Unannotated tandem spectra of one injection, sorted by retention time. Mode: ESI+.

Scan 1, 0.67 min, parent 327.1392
[327.1425, 100];[70.0655, 13];[84.0809, 12];[127.0391, 11];[86.0966, 8];[200.2197, 7];[208.9032, 7];[205.8940, 7];[155.0310, 7];[98.0973, 6];[138.1707, 6]

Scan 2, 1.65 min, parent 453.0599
[264.0176, 100];[282.0283, 93];[453.0604, 25];[238.0384, 11];[256.0491, 6]

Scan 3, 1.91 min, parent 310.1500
[310.1472, 100];[146.0268, 70];[100.0216, 12];[253.8030, 4];[196.1059, 3];[53.0600, 2]

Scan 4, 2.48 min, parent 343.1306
[343.1298, 100];[84.0808, 11];[86.0966, 10];[70.0655, 9];[158.0309, 6];[235.0173, 6];[106.0220, 6];[246.1824, 5];[225.9556, 5];[232.2333, 5];[51.9828, 4];[53.9554, 4]

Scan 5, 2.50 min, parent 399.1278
[399.1238, 100];[84.0810, 11];[70.0655, 9];[86.0964, 8];[151.1782, 6];[282.1747, 5];[72.0808, 5];[52.9613, 5];[69.8781, 5]

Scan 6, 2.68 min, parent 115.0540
[70.0654, 100];[115.0542, 91];[72.9373, 28];[90.9475, 17];[73.9379, 15];[74.9378, 11];[56.9652, 11];[92.9483, 4];[69.0703, 4];[91.9484, 3]

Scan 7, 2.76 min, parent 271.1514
[271.1514, 100];[84.0809, 6];[86.0963, 6];[176.0868, 4];[89.8801, 4];[168.1600, 4];[81.0699, 3];[62.9355, 3]

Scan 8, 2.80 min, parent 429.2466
[429.2477, 100];[72.0811, 25];[86.0965, 12];[84.0809, 11];[70.0653, 10];[259.0611, 6]

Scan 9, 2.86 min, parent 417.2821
[417.2836, 100];[84.0810, 11];[86.0965, 10];[116.0706, 8];[342.7204, 7];[280.8479, 6];[157.1494, 6]

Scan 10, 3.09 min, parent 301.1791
[301.1821, 100];[180.1016, 44];[255.1758, 34];[123.0441, 32];[107.0489, 31];[84.0809, 26];[157.1013, 25];[133.1011, 24];[283.1688, 22];[81.0703, 22];[151.9939, 20];[121.9710, 20];[209.1626, 18];[59.0044, 13]

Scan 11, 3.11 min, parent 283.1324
[283.1352, 100];[123.0439, 90];[107.0491, 51];[149.0597, 32];[159.0804, 16];[163.0754, 14];[175.0759, 11];[133.0646, 11];[147.0803, 9];[131.0855, 7];[119.0852, 7];[197.1350, 6]

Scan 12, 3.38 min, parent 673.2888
[344.1731, 100];[343.1661, 34];[361.1164, 30];[205.0708, 16];[329.1467, 15];[163.0607, 15];[501.1876, 13];[204.0637, 12];[319.1052, 10];[641.2566, 10];[673.2869, 9];[285.1596, 7];[227.0552, 6];[393.1442, 6];[317.1271, 6]

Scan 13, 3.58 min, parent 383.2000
[383.2053, 100];[337.0799, 11];[309.0868, 11];[84.0808, 8];[112.0871, 6]

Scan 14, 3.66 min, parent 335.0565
[335.0598, 100];[207.1135, 9];[98.9850, 8];[317.1768, 8];[119.0862, 6];[210.1123, 6];[81.0702, 5];[79.0540, 5];[107.0852, 5];[71.9582, 4]

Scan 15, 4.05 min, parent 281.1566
[263.1456, 100];[281.1560, 80];[85.0893, 3];[64.9433, 3];[70.0574, 3]

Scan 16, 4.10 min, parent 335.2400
[335.2359, 100];[121.1011, 12];[317.2283, 9];[209.1332, 7];[83.0856, 7];[161.0955, 7];[225.1667, 7];[79.0542, 6];[135.1172, 6];[197.1324, 6];[199.1483, 6];[227.1402, 6];[65.0111, 6];[95.0857, 6]

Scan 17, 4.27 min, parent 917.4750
[527.1979, 100];[411.2202, 54];[429.2317, 53];[447.2411, 39];[91.9120, 26];[355.2618, 14];[356.2662, 10];[455.1240, 10];[509.1844, 9];[393.2103, 9];[414.4883, 7];[154.0524, 6];[213.8746, 6];[54.9299, 5];[50.9897, 5]

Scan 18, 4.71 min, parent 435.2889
[435.2867, 100];[185.1326, 72];[173.1329, 45];[187.1482, 40];[95.0855, 36];[119.0856, 35];[145.1012, 35];[159.1168, 31];[107.0854, 29];[105.0698, 27];[199.1492, 16];[183.1166, 16];[133.1017, 15];[189.1270, 14];[147.1171, 14];[109.1009, 13];[81.0700, 13];[171.1159, 11];[209.1329, 10];[213.1644, 9];[175.1486, 9];[93.0695, 8]

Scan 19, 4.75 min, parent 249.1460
[249.1456, 100];[135.1169, 12];[95.0854, 12];[107.0856, 11];[121.1014, 8];[109.1011, 8];[69.9913, 6];[55.0547, 4]

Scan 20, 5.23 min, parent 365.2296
[365.2274, 100];[95.0854, 7];[285.7084, 7];[333.1463, 7];[159.1187, 6];[91.9120, 6];[107.0853, 6]

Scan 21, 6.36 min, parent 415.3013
[415.3029, 100];[115.0366, 33];[119.0854, 2];[91.9116, 2];[57.0709, 1]

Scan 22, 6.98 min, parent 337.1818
[337.1815, 100];[335.1674, 51];[312.0397, 7];[98.8579, 7];[61.9918, 6];[105.0003, 6];[193.7661, 6];[160.8576, 6];[85.8749, 6];[112.9538, 6];[160.9812, 6];[78.0835, 5]

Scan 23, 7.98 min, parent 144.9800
[121.9661, 100];[62.9294, 16];[103.9555, 14];[144.9823, 3]

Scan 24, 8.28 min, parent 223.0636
[223.0638, 100];[104.0643, 18];[112.0149, 16];[202.7686, 16]

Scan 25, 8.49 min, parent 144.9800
[121.9661, 100];[62.9295, 21];[103.9556, 15];[144.9822, 4]

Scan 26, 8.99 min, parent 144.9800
[121.9662, 100];[62.9295, 20];[103.9556, 14]

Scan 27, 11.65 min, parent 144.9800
[121.9662, 100];[62.9295, 19];[103.9557, 15];[144.9823, 3]

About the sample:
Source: Mus musculus
Instrument: Q Exactive
Preparation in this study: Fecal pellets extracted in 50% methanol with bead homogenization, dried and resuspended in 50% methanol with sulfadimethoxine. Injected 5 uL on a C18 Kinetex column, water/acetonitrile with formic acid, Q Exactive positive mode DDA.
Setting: normal light:dark cycle
Latitude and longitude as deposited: 40.10 N, 107.25 W
Treatment: vehicle (borate-buffered saline)
Material: feces
Strain: C57BL/6N
Method: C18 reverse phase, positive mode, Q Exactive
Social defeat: SD
Time: day -1
Title: ONR Primary - Stool
